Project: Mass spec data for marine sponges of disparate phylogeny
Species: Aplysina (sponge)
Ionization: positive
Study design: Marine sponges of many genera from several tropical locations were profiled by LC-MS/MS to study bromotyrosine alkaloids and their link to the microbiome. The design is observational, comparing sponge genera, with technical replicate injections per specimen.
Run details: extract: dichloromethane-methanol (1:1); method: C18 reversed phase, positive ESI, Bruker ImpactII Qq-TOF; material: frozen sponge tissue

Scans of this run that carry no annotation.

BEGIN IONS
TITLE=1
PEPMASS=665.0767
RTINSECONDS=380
120.0804 13
124.0864 2
128.0702 11
148.0859 5
150.1018 4
162.1015 2
163.0857 3
164.1175 17
165.1209 2
174.1017 2
176.1172 78
177.1205 7
178.0864 3
195.1124 5
219.1231 19
220.1273 2
239.1496 7
251.1493 100
252.1523 14
631.0485 15
632.0504 4
633.0470 31
634.0493 8
635.0459 14
636.0467 3
663.0751 12
665.0731 29
END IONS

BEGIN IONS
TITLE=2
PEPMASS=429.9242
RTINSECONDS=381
102.0549 18
117.0782 4
427.9246 42
429.9225 100
END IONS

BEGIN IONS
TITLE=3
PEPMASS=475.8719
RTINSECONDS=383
102.0552 25
117.0787 5
122.0713 3
130.0866 2
157.0607 2
292.8810 5
294.8792 7
296.8780 2
319.8759 2
345.8720 3
347.8694 6
472.8790 3
473.8735 85
475.8714 100
END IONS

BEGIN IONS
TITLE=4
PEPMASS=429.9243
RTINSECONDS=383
102.0553 18
110.0708 2
117.0785 5
427.9264 40
429.9236 100
END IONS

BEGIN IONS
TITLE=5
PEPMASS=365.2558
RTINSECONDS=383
123.0442 13
146.0597 5
193.1229 8
203.1071 22
221.1175 16
347.2468 4
365.2551 100
END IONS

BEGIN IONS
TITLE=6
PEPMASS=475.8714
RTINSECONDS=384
102.0550 23
117.0786 7
122.0714 4
130.0858 2
472.8781 3
473.8731 89
475.8709 100
END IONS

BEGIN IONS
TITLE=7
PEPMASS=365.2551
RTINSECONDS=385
121.0645 4
123.0443 10
193.1213 7
203.1065 24
204.1089 5
221.1174 13
347.2428 8
365.2549 100
END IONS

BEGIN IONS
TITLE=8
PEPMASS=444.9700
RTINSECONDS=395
98.0715 3
110.0714 100
111.0744 6
127.0979 2
237.9624 7
239.9608 6
318.8797 2
442.9720 14
444.9699 33
END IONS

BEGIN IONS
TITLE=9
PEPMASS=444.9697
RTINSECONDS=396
98.0713 4
110.0712 100
111.0741 6
127.0978 3
237.9620 8
239.9599 8
318.8788 3
442.9707 13
444.9687 31
END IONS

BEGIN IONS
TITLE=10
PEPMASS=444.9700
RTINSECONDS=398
98.0714 4
110.0712 100
111.0741 6
127.0975 3
237.9619 7
239.9601 7
318.8786 2
442.9705 13
444.9685 32
END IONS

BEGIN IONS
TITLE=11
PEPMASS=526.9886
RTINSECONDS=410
74.0721 5
114.0668 5
122.0718 6
124.0872 11
129.0795 8
136.0875 10
152.0826 4
181.1094 8
240.9734 7
242.9722 6
257.1521 9
267.9625 5
276.8868 8
278.8852 17
280.8829 7
292.8821 53
293.8854 4
294.8800 100
295.8839 8
296.8780 49
297.8819 4
300.1581 6
319.8775 7
320.0292 8
321.0283 4
327.1692 5
355.0385 5
382.9073 5
END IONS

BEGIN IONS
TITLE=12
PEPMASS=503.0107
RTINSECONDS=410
94.0659 11
110.0720 3
122.0718 5
123.0794 2
124.0875 14
136.0874 100
137.0902 7
138.0668 7
141.1140 3
153.1140 2
167.0935 7
237.9640 2
292.8825 9
294.8801 18
296.8781 6
316.8823 2
318.8804 5
358.1751 2
468.9890 14
469.9917 4
470.9866 32
471.9900 6
472.9831 15
473.9868 2
503.0140 4
END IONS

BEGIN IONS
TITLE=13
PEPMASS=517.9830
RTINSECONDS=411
110.0720 14
122.0718 17
124.0871 8
126.0668 4
137.0827 5
138.0669 11
152.0819 11
167.0934 16
194.1042 6
197.1041 9
219.1251 4
225.9509 4
240.9740 6
242.9718 6
243.1361 5
276.8872 6
278.8853 11
280.8831 4
292.8820 57
293.8850 5
294.8799 100
295.8840 7
296.8783 40
313.0219 4
313.1537 4
319.8767 5
364.0452 4
388.1862 4
END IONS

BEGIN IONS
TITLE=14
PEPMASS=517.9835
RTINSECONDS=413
110.0718 13
122.0719 21
124.0873 6
137.0825 3
138.0671 6
152.0824 7
167.0932 13
194.1044 6
197.1042 7
214.9692 3
219.1251 4
225.9502 3
240.9741 5
242.9718 5
243.1360 5
276.8875 7
278.8848 11
280.8821 4
292.8820 54
293.8850 5
294.8799 100
295.8835 7
296.8781 41
297.8817 3
313.0213 4
313.1547 3
319.8771 5
388.1854 4
END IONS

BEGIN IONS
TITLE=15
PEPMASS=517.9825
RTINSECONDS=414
110.0717 15
122.0716 32
124.0873 6
138.0669 6
139.0983 5
152.0824 7
167.0934 12
194.1036 5
197.1035 7
219.1247 4
240.9733 6
242.9720 5
243.1360 5
276.8861 7
278.8844 10
280.8816 4
292.8815 54
293.8844 5
294.8793 100
295.8811 8
296.8777 40
297.8798 5
382.9078 4
388.1851 5
454.9726 5
456.9717 6
486.9981 5
488.9974 7
END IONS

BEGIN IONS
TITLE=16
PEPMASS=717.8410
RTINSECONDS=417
224.9914 4
226.9892 3
240.9736 5
242.9718 5
276.8862 13
278.8844 33
279.8879 3
280.8823 13
292.8816 22
294.8793 51
295.8829 4
296.8773 20
318.9159 3
350.9708 3
352.9692 7
354.9678 3
376.9503 16
378.9484 38
379.9513 5
380.9463 15
403.9611 5
405.9590 11
407.9574 5
697.8328 4
699.8318 6
701.8299 4
715.8438 60
717.8421 100
END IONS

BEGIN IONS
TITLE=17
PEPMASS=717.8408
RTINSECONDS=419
218.1051 3
224.9912 4
226.9887 4
240.9734 5
242.9714 5
276.8859 14
278.8839 34
280.8817 13
292.8810 23
294.8788 53
295.8822 4
296.8769 22
318.9152 3
319.8746 3
350.9706 3
352.9686 8
376.9499 16
378.9478 39
379.9517 5
380.9460 14
403.9606 5
405.9587 12
407.9565 4
697.8328 4
699.8301 5
701.8290 3
715.8428 61
717.8409 100
END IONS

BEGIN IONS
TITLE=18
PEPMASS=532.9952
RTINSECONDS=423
74.0719 3
122.0709 5
136.0871 8
137.0768 5
240.9731 5
242.9716 4
267.9603 3
271.1667 4
276.8859 6
278.8840 10
280.8824 5
292.8809 57
293.8844 5
294.8788 100
295.8824 8
296.8768 44
297.8805 4
316.1520 8
319.8750 4
326.0372 3
327.0365 6
328.0355 4
359.1577 7
362.0434 3
382.9060 4
386.1696 8
413.1811 4
517.9855 3
END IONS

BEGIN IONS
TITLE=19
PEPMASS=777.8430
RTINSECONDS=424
84.0444 6
278.8831 7
280.8638 14
282.8610 7
292.8810 11
294.8785 38
296.8765 21
305.9121 8
307.9099 24
309.9081 15
363.8628 8
388.9491 25
390.9471 100
391.9506 16
392.9454 53
393.9482 7
421.9232 7
422.9366 10
423.9212 19
424.9321 7
425.9193 10
434.9543 11
436.9528 39
437.9554 7
438.9510 24
774.8355 22
775.8447 67
777.8416 52
END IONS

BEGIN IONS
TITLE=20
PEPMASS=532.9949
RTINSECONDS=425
122.0707 3
136.0869 6
137.0767 6
240.9735 5
242.9709 4
246.1339 3
247.1296 3
267.9604 3
273.1459 3
276.8859 6
278.8835 10
280.8811 3
292.8804 54
293.8845 5
294.8782 100
295.8824 6
296.8765 40
297.8797 3
314.1725 3
316.1513 9
319.8752 4
327.0359 4
328.0353 3
343.1620 4
359.1569 8
362.0438 3
386.1679 8
413.1786 4
END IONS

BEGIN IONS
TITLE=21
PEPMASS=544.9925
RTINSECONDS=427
74.0714 3
122.0716 3
136.0871 4
144.0840 8
152.0820 4
216.9686 3
227.9483 3
240.9734 4
242.9716 6
246.1344 3
261.1455 3
269.9592 3
276.8860 4
278.8835 12
280.8821 8
292.8807 30
293.8843 3
294.8788 100
295.8825 10
296.8768 62
297.8806 6
319.8742 4
330.1672 9
357.1779 3
373.1741 8
400.1846 9
427.1950 4
526.9860 3
END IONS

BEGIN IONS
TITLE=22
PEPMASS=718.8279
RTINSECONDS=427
84.0446 9
197.9672 8
199.9653 9
227.9429 5
240.9728 4
276.8857 14
278.8829 38
280.8790 19
282.8615 7
292.8806 15
294.8783 40
296.8768 19
318.9144 5
319.8744 6
332.8579 7
361.9205 11
363.9187 6
376.9490 37
377.9519 6
378.9470 100
379.9501 13
380.9453 41
381.9485 5
422.9371 6
699.8314 4
715.8416 26
716.8274 61
718.8251 100
END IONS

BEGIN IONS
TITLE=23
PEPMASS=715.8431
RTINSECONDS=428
84.0448 11
197.9672 11
199.9642 7
227.9432 5
240.9725 6
276.8852 32
278.8831 47
280.8641 16
292.8808 31
294.8787 53
296.8769 13
318.9146 6
319.8741 7
332.8586 5
352.9673 5
359.9227 9
361.9210 14
376.9491 69
377.9514 8
378.9470 100
379.9496 7
380.9448 21
389.9148 7
405.9583 5
422.9373 9
699.8296 6
713.8439 13
715.8413 65
END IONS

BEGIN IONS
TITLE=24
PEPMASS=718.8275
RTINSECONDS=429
84.0448 11
197.9672 9
199.9652 11
240.9729 5
276.8858 16
278.8839 42
280.8800 20
282.8606 5
292.8808 19
294.8787 50
296.8765 23
319.8746 6
332.8582 8
352.9681 5
359.9225 6
361.9211 13
363.9184 6
376.9496 32
377.9522 5
378.9474 88
379.9499 13
380.9456 35
389.9154 6
405.9576 5
422.9383 8
715.8412 34
716.8282 62
718.8262 100
END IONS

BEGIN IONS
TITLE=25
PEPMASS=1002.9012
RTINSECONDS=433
138.0664 11
227.1046 19
239.1048 77
240.1100 21
254.1156 11
256.1308 8
265.0945 12
282.1106 53
283.1139 13
292.8817 9
294.8794 15
299.1369 11
300.1209 14
307.1051 8
309.1214 14
325.1164 34
352.1271 7
368.1221 9
619.0070 14
621.0054 27
622.0044 9
623.0041 13
664.0109 13
707.0172 10
998.9088 10
999.9087 7
1000.9062 63
1002.9037 100
END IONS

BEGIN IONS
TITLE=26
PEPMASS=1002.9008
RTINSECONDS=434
138.0665 8
227.1042 19
239.1048 87
240.1099 20
254.1157 12
256.1309 11
265.0933 14
281.1245 7
282.1105 55
283.1145 13
294.8793 18
296.8783 7
299.1364 12
300.1217 14
309.1216 14
325.1160 36
352.1264 8
368.1217 8
619.0070 12
621.0047 28
622.0043 9
623.0035 13
664.0115 13
666.0084 7
707.0172 10
998.9091 10
1000.9057 62
1002.9033 100
END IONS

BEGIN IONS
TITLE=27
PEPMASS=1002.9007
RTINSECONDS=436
138.0662 10
227.1036 21
239.1048 80
240.0900 11
240.1102 18
254.1154 10
256.1308 8
265.0934 13
282.1102 55
283.1126 12
292.8816 10
294.8788 15
296.8765 8
299.1364 13
300.1205 14
309.1210 13
325.1160 34
352.1273 10
368.1213 10
619.0059 13
621.0044 25
621.9996 10
623.0020 12
664.0093 14
998.9079 12
999.9084 8
1000.9048 64
1002.9020 100
END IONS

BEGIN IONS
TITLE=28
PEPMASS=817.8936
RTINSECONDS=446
116.0704 20
131.0939 7
144.1015 8
278.8820 6
292.8810 5
294.8773 12
422.9861 9
440.0785 7
442.0793 7
451.0089 9
453.0193 17
477.0029 8
478.9988 19
480.9979 8
506.0108 10
520.0094 8
522.0047 22
524.0035 8
815.8933 66
817.8915 100
END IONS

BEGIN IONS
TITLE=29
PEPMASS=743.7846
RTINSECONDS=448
143.0450 16
171.0678 15
172.0753 13
228.9558 16
250.9939 21
252.9930 15
264.8685 29
266.8664 13
278.8656 25
280.8632 50
282.8605 23
291.8793 18
317.8587 14
317.9125 13
319.9110 27
331.9101 14
335.9979 13
344.8700 12
386.8981 14
388.8968 43
390.9277 41
392.9268 100
393.9312 13
394.9258 36
404.9082 15
406.9072 23
408.9050 12
479.9224 12
END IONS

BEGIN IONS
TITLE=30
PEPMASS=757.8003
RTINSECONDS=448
291.8792 2
292.8808 40
293.8851 5
294.8788 100
295.8823 8
296.8768 37
297.8805 3
390.9290 3
392.9269 6
394.9249 3
END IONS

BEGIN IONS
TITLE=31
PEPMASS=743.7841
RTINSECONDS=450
143.0451 13
172.0748 10
222.9989 12
224.9974 12
226.9584 10
228.9549 11
250.9941 17
252.9919 20
262.8701 10
264.8687 24
266.8663 10
278.8656 20
280.8634 51
282.8613 18
291.8794 16
317.8581 12
317.9133 12
319.9105 23
331.9095 12
344.8708 10
386.8975 15
388.8966 38
390.9279 40
392.9268 100
393.9302 11
394.9258 39
404.9080 10
406.9074 22
END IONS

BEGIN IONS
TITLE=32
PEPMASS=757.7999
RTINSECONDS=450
292.8809 41
293.8848 4
294.8789 100
295.8821 8
296.8771 38
297.8799 3
319.9102 2
390.9290 3
392.9272 7
394.9254 3
END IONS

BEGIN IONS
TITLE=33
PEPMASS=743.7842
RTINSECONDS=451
143.0451 16
171.0678 13
172.0748 12
222.9987 15
238.9941 10
250.9936 16
252.9919 18
264.8684 25
278.8652 26
280.8635 52
282.8605 20
291.8800 17
303.9155 11
317.8587 13
319.9095 26
331.9096 11
335.9982 13
337.9965 13
344.8699 12
386.8982 15
388.8969 39
390.9272 42
392.9267 100
393.9297 12
394.9252 36
404.9087 11
406.9069 23
479.9227 12
END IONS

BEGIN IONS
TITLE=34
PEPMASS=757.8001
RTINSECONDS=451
292.8810 43
293.8848 5
294.8788 100
295.8824 9
296.8769 40
297.8802 3
319.9098 2
390.9291 3
392.9271 7
394.9256 3
END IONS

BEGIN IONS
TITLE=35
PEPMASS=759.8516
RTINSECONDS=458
84.0449 4
268.9679 4
270.9654 4
278.8830 7
292.8808 25
293.8842 4
294.8786 100
295.8820 10
296.8765 63
297.8796 6
305.9126 8
307.9102 17
309.9079 6
349.8845 4
376.9138 4
378.9107 8
380.9099 4
388.9505 14
390.9476 41
391.9502 6
392.9437 17
404.9449 13
406.9428 32
407.9460 4
408.9406 14
436.9537 5
757.8532 24
759.8500 37
END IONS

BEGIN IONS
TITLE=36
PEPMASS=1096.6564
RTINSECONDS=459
291.8794 8
292.8809 10
294.8786 20
294.9714 23
295.9764 7
296.8767 8
296.9691 23
304.8626 8
319.8733 9
322.9476 7
374.8979 52
375.8954 7
376.8954 100
377.8956 11
378.8936 47
402.8750 9
420.8851 9
739.7697 13
741.7679 21
742.7694 6
743.7661 14
755.7660 8
757.7634 13
759.7611 7
1076.6467 7
1078.6455 8
1080.6431 7
1096.6549 7
END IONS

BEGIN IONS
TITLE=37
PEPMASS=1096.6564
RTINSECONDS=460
291.8798 10
292.8816 12
294.8789 17
294.9714 24
295.9780 8
296.8774 8
296.9698 22
297.9754 6
304.8631 8
317.8753 6
319.8747 14
320.9510 7
322.9495 6
374.8978 47
375.9011 7
376.8957 100
377.8956 14
378.8934 39
402.8741 10
420.8864 11
739.7703 16
741.7684 23
743.7661 13
755.7651 8
757.7633 13
759.7618 7
1078.6438 7
1096.6533 7
END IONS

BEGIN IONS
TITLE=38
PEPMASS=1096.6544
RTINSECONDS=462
291.8792 9
292.8808 10
294.8793 17
294.9715 23
295.9778 6
296.8769 8
296.9691 21
297.9758 7
304.8637 7
319.8745 11
320.9509 9
322.9492 6
374.8977 48
375.8989 7
376.8958 100
377.8953 13
378.8941 40
402.8752 10
420.8860 11
739.7706 13
741.7686 20
743.7666 12
755.7670 9
757.7648 11
759.7605 7
1078.6423 7
1080.6432 6
1096.6549 7
END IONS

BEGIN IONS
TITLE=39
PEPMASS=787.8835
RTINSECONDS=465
102.0548 11
117.0781 7
130.0864 5
144.1019 4
278.8838 6
294.8783 5
408.9706 5
437.0060 15
439.0049 38
440.0091 4
441.0035 17
462.9864 14
464.9843 37
465.9890 8
466.9836 16
785.8845 68
787.8817 100
END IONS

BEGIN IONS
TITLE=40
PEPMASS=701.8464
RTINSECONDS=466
237.9984 3
276.8857 11
278.8841 29
280.8818 12
294.8791 4
318.9153 4
352.9693 5
376.9506 4
378.9463 5
699.8485 64
701.8461 100
END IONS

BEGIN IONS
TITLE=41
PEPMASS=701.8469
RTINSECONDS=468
276.8859 14
278.8833 28
280.8812 12
294.8788 5
318.9145 5
352.9684 5
376.9489 5
378.9492 6
699.8469 64
701.8442 100
END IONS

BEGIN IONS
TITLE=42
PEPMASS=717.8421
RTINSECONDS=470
218.1045 3
226.9886 4
278.8831 8
280.8817 3
292.8804 21
293.8855 3
294.8783 56
295.8839 4
296.8764 21
318.9150 3
352.9684 7
354.9661 3
376.9495 7
378.9474 15
380.9457 6
714.8487 3
715.8419 62
717.8399 100
END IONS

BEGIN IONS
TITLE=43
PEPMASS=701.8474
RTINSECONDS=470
276.8849 13
278.8837 31
280.8819 9
292.8810 5
294.8784 8
352.9685 5
378.9473 6
699.8461 68
701.8447 100
END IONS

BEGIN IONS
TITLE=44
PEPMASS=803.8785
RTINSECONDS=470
102.0550 8
117.0780 6
130.0859 4
144.1016 6
268.9807 3
278.8831 3
292.8798 4
294.8783 7
296.8755 4
406.9733 3
408.9706 5
437.0061 18
438.0085 3
439.0044 48
440.0076 8
441.0030 16
442.0045 3
462.9854 29
463.9891 6
464.9833 69
465.9870 13
466.9817 27
467.9852 3
491.9948 5
493.9935 3
800.8840 3
801.8776 63
803.8756 100
END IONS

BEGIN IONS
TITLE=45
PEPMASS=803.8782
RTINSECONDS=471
102.0552 9
117.0784 7
130.0859 5
144.1020 7
268.9806 3
292.8807 3
294.8786 6
333.8888 3
406.9736 2
408.9699 6
437.0072 23
438.0098 4
439.0052 56
440.0085 9
441.0034 22
442.0068 3
462.9862 34
463.9897 7
464.9843 86
465.9877 13
466.9827 33
467.9854 5
489.9989 3
491.9950 7
799.8803 4
800.8840 3
801.8785 64
803.8768 100
END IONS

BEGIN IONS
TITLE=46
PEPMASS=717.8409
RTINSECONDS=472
216.9683 1
218.1044 3
224.9906 3
226.9892 3
242.9720 2
276.8861 3
278.8833 7
280.8824 3
292.8807 22
293.8850 2
294.8783 52
295.8817 4
296.8768 21
297.8804 1
318.9155 3
333.8894 2
347.8683 2
350.9699 4
352.9681 7
354.9659 3
361.9198 1
376.9492 6
378.9473 14
379.9514 2
380.9458 5
714.8478 2
715.8418 67
717.8399 100
END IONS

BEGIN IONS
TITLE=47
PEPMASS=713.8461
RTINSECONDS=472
218.1050 6
224.9905 9
276.8860 15
278.8835 16
292.8804 100
293.8845 8
294.8785 90
295.8820 6
296.8764 15
318.9146 5
350.9690 13
352.9670 17
376.9492 21
378.9482 22
713.8453 65
END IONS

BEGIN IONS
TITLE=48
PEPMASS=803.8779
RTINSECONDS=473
102.0552 9
117.0784 7
130.0858 6
144.1014 8
268.9819 3
270.9775 3
292.8805 3
294.8782 7
333.8892 3
408.9708 5
410.9680 3
437.0061 25
438.0091 4
439.0047 57
440.0079 9
441.0028 21
442.0059 3
462.9856 33
463.9884 8
464.9837 82
465.9873 15
466.9823 31
467.9858 5
491.9944 7
493.9940 3
800.8816 4
801.8769 65
803.8752 100
END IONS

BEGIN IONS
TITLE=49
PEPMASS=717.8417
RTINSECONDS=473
218.1048 3
224.9909 3
226.9880 3
239.9957 1
242.9703 2
276.8851 3
278.8833 7
280.8811 4
292.8799 21
293.8840 2
294.8781 50
295.8816 3
296.8760 20
297.8792 2
318.9142 2
333.8888 2
347.8664 2
350.9692 4
352.9679 8
354.9658 3
361.9192 2
376.9491 6
378.9464 15
379.9509 2
380.9441 7
714.8496 3
715.8414 62
717.8391 100
END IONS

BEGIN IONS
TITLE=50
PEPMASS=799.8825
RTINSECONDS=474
102.0549 17
117.0779 9
130.0861 9
144.1020 8
292.8797 9
294.8787 17
406.9724 7
408.9705 7
437.0063 64
438.0097 13
439.0039 79
440.0071 9
441.0020 12
462.9857 98
463.9880 17
464.9838 100
465.9874 14
466.9818 23
489.9975 9
491.9948 9
799.8805 61
END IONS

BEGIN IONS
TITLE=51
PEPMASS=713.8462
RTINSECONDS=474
218.1046 7
224.9911 9
276.8845 19
278.8829 24
292.8801 100
293.8831 10
294.8781 99
295.8814 9
296.8751 14
316.9177 7
350.9694 14
352.9676 12
376.9495 25
378.9463 24
406.9439 8
713.8445 86
END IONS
